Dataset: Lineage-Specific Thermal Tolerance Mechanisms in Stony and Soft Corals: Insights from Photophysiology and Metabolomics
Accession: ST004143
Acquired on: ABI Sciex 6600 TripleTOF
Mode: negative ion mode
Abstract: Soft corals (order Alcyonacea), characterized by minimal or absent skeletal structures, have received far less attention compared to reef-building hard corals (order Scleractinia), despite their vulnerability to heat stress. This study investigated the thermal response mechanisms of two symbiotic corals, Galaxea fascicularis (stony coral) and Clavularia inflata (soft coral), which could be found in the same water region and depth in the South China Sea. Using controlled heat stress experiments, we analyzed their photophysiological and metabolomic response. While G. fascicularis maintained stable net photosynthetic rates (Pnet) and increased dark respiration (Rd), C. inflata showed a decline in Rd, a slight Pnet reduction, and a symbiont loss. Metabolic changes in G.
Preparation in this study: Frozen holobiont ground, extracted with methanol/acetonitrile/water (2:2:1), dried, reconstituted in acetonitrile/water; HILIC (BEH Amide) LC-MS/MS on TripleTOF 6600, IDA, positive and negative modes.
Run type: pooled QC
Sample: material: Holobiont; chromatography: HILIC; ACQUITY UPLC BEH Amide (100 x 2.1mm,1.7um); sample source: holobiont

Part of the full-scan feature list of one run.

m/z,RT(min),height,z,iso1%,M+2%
765.483,1.33,5.7e7,1,45,15
763.468,1.33,5.4e7,1,45,-
214.072,1.34,5.0e7,1,11,-
138.056,1.34,2.3e7,-,-,-
89.024,1.35,6.7e7,1,4,-
117.019,1.35,3.4e7,1,5,-
92.025,1.36,2.6e7,-,-,-
664.428,1.38,1.7e7,1,38,10
159.030,1.45,6.9e7,1,7,-
136.007,1.47,5.0e7,-,-,-
90.010,1.47,1.7e7,-,-,-
117.019,1.51,3.1e7,-,-,-
111.020,1.55,2.1e7,1,6,-
85.004,1.56,1.0e8,-,-,-
163.018,1.57,5.7e7,1,5,-
92.025,1.57,2.5e7,-,-,-
124.004,1.58,4.6e7,1,6,-
476.315,1.58,2.2e7,1,27,4
503.326,1.60,7.4e7,1,29,5
83.025,1.60,2.5e7,1,4,-
92.025,1.64,2.6e7,-,-,-
85.004,1.65,1.2e8,-,-,-
399.141,1.67,6.4e7,1,20,-
103.004,1.69,1.7e7,-,-,-
544.386,1.71,2.4e7,1,32,-
75.009,1.72,5.7e7,-,-,-
648.397,1.75,2.7e7,1,35,-
103.004,1.84,6.3e7,-,-,-
122.976,1.88,3.0e7,-,-,-
116.929,1.88,2.7e7,-,-,-
103.004,1.89,2.7e8,-,-,-
113.024,1.89,2.4e7,-,-,-
385.125,1.89,2.4e7,1,17,-
71.014,1.90,2.2e7,-,-,-
113.024,1.93,3.9e7,1,6,-
292.067,1.94,9.0e8,1,11,2
224.033,1.94,1.9e8,1,8,33
75.009,1.94,1.0e8,-,-,-
101.024,1.94,7.8e7,1,5,-
161.046,1.94,7.1e7,1,7,-
231.062,1.94,3.5e7,1,10,4
143.035,1.94,3.0e7,1,7,-
221.067,1.94,2.7e7,1,8,-
188.056,1.94,2.3e7,1,8,-
248.078,1.94,2.1e7,1,13,-
103.004,1.95,3.8e8,1,4,1
251.052,1.95,3.6e7,1,7,-
90.010,1.95,2.3e7,-,-,-
305.088,1.95,1.7e7,1,12,-
204.051,1.96,2.0e7,1,10,-
305.176,1.97,3.0e7,1,20,-
574.433,1.97,2.8e7,1,36,8
678.444,1.97,2.1e7,1,45,-
196.065,1.98,1.8e8,1,6,5
182.049,1.98,1.3e8,-,-,-
300.076,1.98,5.7e7,1,12,5
95.952,1.98,3.8e7,-,-,-
136.991,1.98,2.1e7,1,7,-
96.960,1.99,1.9e7,-,-,-
650.413,2.02,4.0e7,1,37,8
546.401,2.05,1.1e8,1,33,8
215.002,2.06,1.3e8,1,8,5
212.002,2.06,8.3e7,1,9,5
242.013,2.06,3.1e7,1,9,7
116.929,2.06,2.5e7,-,-,-
505.341,2.06,2.1e7,1,26,-
94.981,2.10,7.7e7,-,-,-
245.013,2.11,4.5e7,1,10,5
184.025,2.12,5.0e7,1,9,4
193.029,2.12,2.1e7,1,6,5
166.018,2.13,2.6e7,1,5,-
83.025,2.15,2.7e7,-,-,-
85.004,2.20,1.2e8,-,-,-
680.514,2.20,2.9e7,1,42,15
83.025,2.20,2.8e7,-,-,-
85.004,2.32,1.2e8,-,-,-
83.025,2.32,2.7e7,-,-,-
854.629,2.35,4.2e7,1,52,15
780.592,2.35,3.5e7,1,48,13
837.613,2.35,2.9e7,1,49,14
750.545,2.37,3.0e7,1,50,-
696.509,2.37,2.4e7,1,44,13
480.381,2.39,5.7e7,1,31,5
453.370,2.39,2.9e7,1,33,5
248.080,2.41,1.9e7,2,27,-
431.167,2.43,2.0e7,1,19,4
818.592,2.44,2.2e7,1,43,10
816.576,2.44,1.8e7,1,51,-
452.350,2.45,5.6e7,1,28,4
425.339,2.45,3.3e7,1,25,4
744.555,2.45,1.7e7,1,45,11
85.004,2.48,1.2e8,-,-,-
92.025,2.50,3.7e7,-,-,-
83.025,2.53,2.6e7,-,-,-
957.557,2.53,1.7e7,1,56,21
217.003,2.59,3.4e7,1,7,-
168.034,2.60,3.4e7,1,5,6
201.026,2.60,3.2e7,1,12,15
667.205,2.60,1.7e7,1,53,23
85.004,2.61,1.1e8,-,-,-
180.034,2.61,4.9e7,1,6,5
92.025,2.62,3.9e7,1,5,-
993.532,2.65,2.2e8,1,57,45
991.519,2.65,1.5e8,1,61,-
240.028,2.65,5.1e7,1,9,31
385.125,2.66,3.4e7,1,18,4
965.503,2.67,1.3e8,1,58,-
555.285,2.68,4.5e8,1,30,7
967.518,2.68,2.1e8,1,57,62
224.033,2.68,7.1e7,1,8,31
431.167,2.68,3.3e7,1,17,-
643.161,2.70,6.5e7,1,50,49
92.928,2.73,3.4e7,-,-,-
94.925,2.73,2.5e7,-,-,-
144.870,2.73,1.9e7,-,-,-
146.867,2.73,1.9e7,-,-,-
134.047,2.74,4.2e7,1,5,-
196.029,2.75,7.2e7,1,5,5
527.254,2.75,1.7e7,1,26,-
85.004,2.77,7.0e7,-,-,-
279.039,2.81,2.7e7,1,11,33
555.285,2.82,2.4e8,1,28,6
130.889,2.87,6.7e7,1,11,38
128.892,2.88,6.0e7,-,-,-
135.031,2.89,1.3e8,1,5,-
85.004,2.89,8.0e7,-,-,-
87.009,2.89,1.8e7,1,4,-
83.025,2.95,2.0e7,-,-,-
353.233,2.97,1.9e7,1,23,-
327.233,3.02,1.9e7,1,23,-
596.336,3.03,1.1e8,1,36,34
546.344,3.03,9.8e7,1,36,8
85.004,3.03,8.0e7,-,-,-
180.030,3.05,2.8e7,1,8,-
226.072,3.05,1.8e7,1,12,-
174.041,3.06,1.7e7,1,5,-
464.315,3.09,8.9e7,1,25,4
175.025,3.10,2.5e8,1,7,1
85.004,3.13,1.1e8,-,-,-
83.025,3.14,3.5e7,1,3,-
134.895,3.14,1.7e7,-,-,-
92.025,3.16,3.2e7,-,-,-
252.951,3.16,2.4e7,1,15,46
85.004,3.18,1.1e8,-,-,-
195.005,3.18,8.7e7,1,8,1
107.025,3.18,2.5e7,1,6,-
151.015,3.18,1.8e7,1,7,-
494.362,3.19,2.7e7,1,29,5
85.004,3.26,1.1e8,-,-,-
92.025,3.41,3.2e7,-,-,-
306.120,3.49,2.1e7,1,13,2
155.002,3.55,1.2e8,1,3,5
85.004,3.56,1.0e8,-,-,-
92.025,3.56,3.3e7,-,-,-
83.025,3.56,2.8e7,-,-,-
441.370,3.64,4.0e7,1,27,5
413.339,3.71,3.1e7,1,26,4
92.025,3.72,3.2e7,-,-,-
83.025,3.77,2.6e7,-,-,-
182.049,3.85,2.6e7,1,5,6
83.025,3.86,2.5e7,-,-,-
92.025,3.88,3.1e7,-,-,-
92.025,3.95,3.1e7,-,-,-
182.049,4.00,3.4e7,1,6,5
224.033,4.08,5.8e7,1,8,35
180.030,4.08,3.8e7,1,8,-
226.072,4.08,2.6e7,1,10,-
236.068,4.10,2.4e7,1,10,4
85.004,4.12,8.9e7,-,-,-
85.004,4.22,9.2e7,-,-,-
92.025,4.22,3.0e7,-,-,-
83.025,4.22,2.5e7,-,-,-
92.025,4.32,2.9e7,-,-,-
83.025,4.39,2.5e7,-,-,-
85.004,4.42,8.8e7,-,-,-
92.025,4.49,2.9e7,-,-,-
85.004,4.56,8.9e7,-,-,-
182.032,4.57,1.6e7,1,5,-
184.010,4.58,1.9e7,-,-,-
201.026,4.59,8.0e7,-,-,-
217.003,4.59,6.7e7,1,7,1
83.025,4.60,2.6e7,-,-,-
92.025,4.72,2.9e7,-,-,-
83.025,4.72,2.6e7,-,-,-
197.808,4.76,2.7e7,1,2,45
195.811,4.76,2.2e7,-,-,-
92.025,4.79,2.9e7,1,5,-
83.025,4.79,2.4e7,-,-,-
154.018,4.81,3.7e7,1,4,5
128.035,4.82,4.6e7,1,6,-
124.007,4.82,2.3e7,1,3,6
85.004,4.85,7.3e7,-,-,-
218.103,4.89,2.6e8,1,10,1
176.093,4.89,2.3e7,1,7,-
85.004,4.98,6.6e7,-,-,-
92.025,4.98,2.9e7,-,-,-
144.067,5.00,3.2e7,1,7,-
197.808,5.15,2.8e7,-,-,-
195.811,5.15,2.2e7,-,-,-
172.109,5.17,2.2e7,1,8,-
85.004,5.19,6.5e7,-,-,-
92.025,5.19,2.9e7,-,-,-
85.004,5.22,6.7e7,-,-,-
177.040,5.33,1.7e7,1,7,-
144.067,5.34,1.4e8,1,7,1
253.093,5.34,3.4e7,1,11,2
92.025,5.34,2.8e7,-,-,-
83.025,5.34,2.2e7,-,-,-
85.004,5.39,6.7e7,-,-,-
181.048,5.41,3.0e7,1,6,-
92.025,5.42,2.8e7,-,-,-
258.029,5.51,3.9e7,1,6,4
92.025,5.51,2.7e7,-,-,-
211.072,5.60,3.8e7,1,9,1
85.004,5.62,6.0e7,-,-,-
92.025,5.62,2.6e7,-,-,-
83.025,5.62,1.9e7,-,-,-
587.183,5.64,1.6e7,1,24,6
156.991,5.69,2.0e7,1,5,8
92.025,5.80,2.7e7,-,-,-
185.057,5.82,5.2e7,1,8,1
85.004,5.83,5.7e7,-,-,-
83.025,5.84,1.9e7,-,-,-
317.055,5.89,2.0e8,1,10,4
243.099,5.89,6.7e7,1,11,1
85.004,5.89,6.0e7,-,-,-
83.025,5.89,2.0e7,-,-,-
129.019,5.90,2.1e7,1,6,-
85.029,5.90,2.0e7,1,5,-
85.004,5.92,5.8e7,-,-,-
341.109,6.00,2.8e7,1,14,3
267.072,6.04,2.8e7,1,10,2
92.025,6.04,2.6e7,-,-,-
200.093,6.08,2.2e7,1,9,-
99.006,6.14,2.2e7,-,-,-
387.026,6.18,1.3e8,1,11,3
469.029,6.18,7.3e7,1,13,4
574.994,6.18,6.7e7,1,16,4
223.020,6.18,5.6e7,1,8,1
656.997,6.18,5.4e7,1,18,6
551.032,6.18,4.0e7,1,18,4
739.000,6.18,3.4e7,1,22,6
509.022,6.18,3.2e7,1,13,3
633.036,6.18,2.4e7,1,20,5
614.986,6.18,2.3e7,1,19,6
762.961,6.18,2.0e7,1,20,6
821.003,6.18,1.9e7,1,23,8
141.017,6.19,5.7e8,1,4,1
305.023,6.19,1.2e8,1,9,2
410.987,6.19,6.8e7,1,11,3
85.004,6.19,6.6e7,-,-,-
492.991,6.19,5.7e7,1,12,3
345.015,6.19,4.3e7,1,9,2
427.019,6.19,3.6e7,1,12,3
680.958,6.19,2.4e7,1,17,5
99.006,6.19,2.4e7,-,-,-
696.989,6.19,2.0e7,1,21,7
532.983,6.19,1.7e7,1,16,-
328.984,6.21,4.4e7,-,-,-
181.009,6.21,1.7e7,-,-,-
246.981,6.22,3.1e7,-,-,-
85.004,6.32,5.4e7,-,-,-
92.025,6.33,2.6e7,-,-,-
92.025,6.43,2.5e7,-,-,-
179.056,6.44,4.7e7,1,7,1
85.004,6.46,5.4e7,-,-,-
92.025,6.46,2.4e7,-,-,-
83.025,6.46,1.8e7,-,-,-
92.025,6.60,2.3e7,-,-,-
92.025,6.66,2.4e7,-,-,-
83.025,6.67,1.8e7,-,-,-
92.025,6.73,2.4e7,-,-,-
83.025,6.73,1.8e7,-,-,-
194.906,6.76,2.5e7,-,-,-
96.960,6.79,4.3e8,1,0,7
194.927,6.80,1.9e8,1,0,10
216.909,6.80,2.2e7,-,-,-
478.791,6.83,2.0e7,-,-,-
238.892,6.85,2.9e8,1,0,2
92.025,6.85,2.7e7,-,-,-
174.937,6.85,2.7e7,-,-,-
85.004,6.86,5.9e7,-,-,-
83.025,6.86,1.9e7,-,-,-
83.025,7.02,1.8e7,-,-,-
85.004,7.03,5.5e7,-,-,-
92.025,7.03,2.5e7,-,-,-
92.025,7.13,2.4e7,-,-,-
85.004,7.17,5.4e7,-,-,-
92.025,7.19,2.5e7,-,-,-
83.025,7.23,1.8e7,-,-,-
92.025,7.35,2.4e7,-,-,-
83.025,7.36,1.8e7,-,-,-
92.025,7.40,2.4e7,-,-,-
92.025,7.43,2.3e7,-,-,-
83.025,7.56,1.8e7,-,-,-
85.004,7.60,5.4e7,-,-,-
83.025,7.60,1.8e7,-,-,-
85.004,7.67,5.3e7,-,-,-
92.025,7.67,2.4e7,-,-,-
92.025,7.81,2.2e7,-,-,-
83.025,7.81,1.7e7,-,-,-
92.025,7.90,2.4e7,-,-,-
85.004,7.92,4.9e7,-,-,-
92.025,7.93,2.3e7,-,-,-
83.025,7.94,1.7e7,-,-,-
92.025,8.00,2.3e7,-,-,-
83.025,8.00,1.7e7,-,-,-
92.025,8.04,2.3e7,-,-,-
83.025,8.05,1.8e7,-,-,-
92.025,8.12,2.1e7,-,-,-
201.026,8.13,2.0e7,-,-,-
83.025,8.13,1.8e7,-,-,-
194.906,8.17,3.2e7,-,-,-
83.025,8.43,1.6e7,-,-,-
83.025,8.49,1.6e7,-,-,-
85.004,8.52,4.6e7,-,-,-
92.025,8.52,1.9e7,-,-,-
85.004,8.65,4.5e7,-,-,-
85.004,8.84,4.2e7,-,-,-
85.004,8.89,4.2e7,-,-,-
92.025,9.00,1.6e7,-,-,-
85.004,9.13,4.3e7,-,-,-
85.004,9.23,4.1e7,-,-,-
92.025,9.23,1.7e7,-,-,-
85.004,9.30,4.3e7,-,-,-
85.004,9.42,4.2e7,-,-,-
92.025,9.55,1.6e7,-,-,-
85.004,9.56,4.4e7,-,-,-
92.025,9.61,1.6e7,-,-,-
92.025,9.65,1.7e7,-,-,-
85.004,9.79,3.9e7,-,-,-
92.025,9.79,1.7e7,-,-,-
154.947,9.82,1.7e7,-,-,-
172.958,9.83,3.7e7,1,0,2
92.025,9.85,2.0e7,-,-,-
92.025,9.90,2.4e7,-,-,-
85.004,9.91,4.9e7,-,-,-
92.025,10.03,2.7e7,-,-,-
92.025,10.06,3.0e7,-,-,-
91.030,10.16,1.7e7,-,-,-
92.025,10.21,3.6e7,-,-,-
83.025,10.21,1.6e7,-,-,-
85.004,10.23,6.9e7,-,-,-
85.004,10.25,6.8e7,-,-,-
83.025,10.25,1.7e7,-,-,-
92.025,10.28,3.4e7,-,-,-
92.025,10.35,2.9e7,-,-,-
126.970,10.37,2.6e7,-,-,-
83.025,10.37,1.9e7,-,-,-
92.025,10.42,2.7e7,-,-,-
85.004,10.47,5.9e7,-,-,-
126.970,10.47,3.0e7,-,-,-
92.025,10.49,2.8e7,-,-,-
83.025,10.49,2.0e7,-,-,-
126.970,10.54,2.7e7,-,-,-
83.025,10.56,1.8e7,-,-,-
92.025,10.57,2.7e7,-,-,-
83.025,10.62,1.8e7,-,-,-
92.025,10.63,2.9e7,-,-,-
92.025,10.70,3.0e7,-,-,-
85.004,10.75,6.9e7,-,-,-
126.970,10.76,2.2e7,-,-,-
83.025,10.76,1.8e7,-,-,-
126.970,10.82,2.4e7,-,-,-
92.025,10.86,2.9e7,-,-,-
83.025,10.86,2.0e7,-,-,-
92.025,10.89,2.9e7,-,-,-
92.025,10.97,3.0e7,-,-,-
85.004,10.99,7.1e7,-,-,-
83.025,11.04,2.1e7,-,-,-
126.971,11.07,2.4e7,-,-,-
92.025,11.11,2.7e7,-,-,-
126.971,11.16,2.5e7,-,-,-
83.025,11.16,2.0e7,-,-,-
85.004,11.25,7.7e7,-,-,-
83.025,11.26,2.3e7,-,-,-
92.025,11.28,2.8e7,-,-,-
126.971,11.31,2.9e7,-,-,-
116.929,11.36,1.9e7,-,-,-
85.004,11.40,7.7e7,-,-,-
85.004,11.46,7.6e7,-,-,-
126.971,11.47,2.8e7,-,-,-
85.004,11.52,7.8e7,-,-,-
126.971,11.56,2.9e7,-,-,-
92.025,11.56,2.7e7,-,-,-
85.004,11.72,8.0e7,-,-,-
126.970,11.73,2.9e7,-,-,-
83.025,11.74,2.4e7,-,-,-
92.025,11.84,2.7e7,-,-,-
126.971,11.96,2.8e7,-,-,-
92.025,11.96,2.6e7,-,-,-
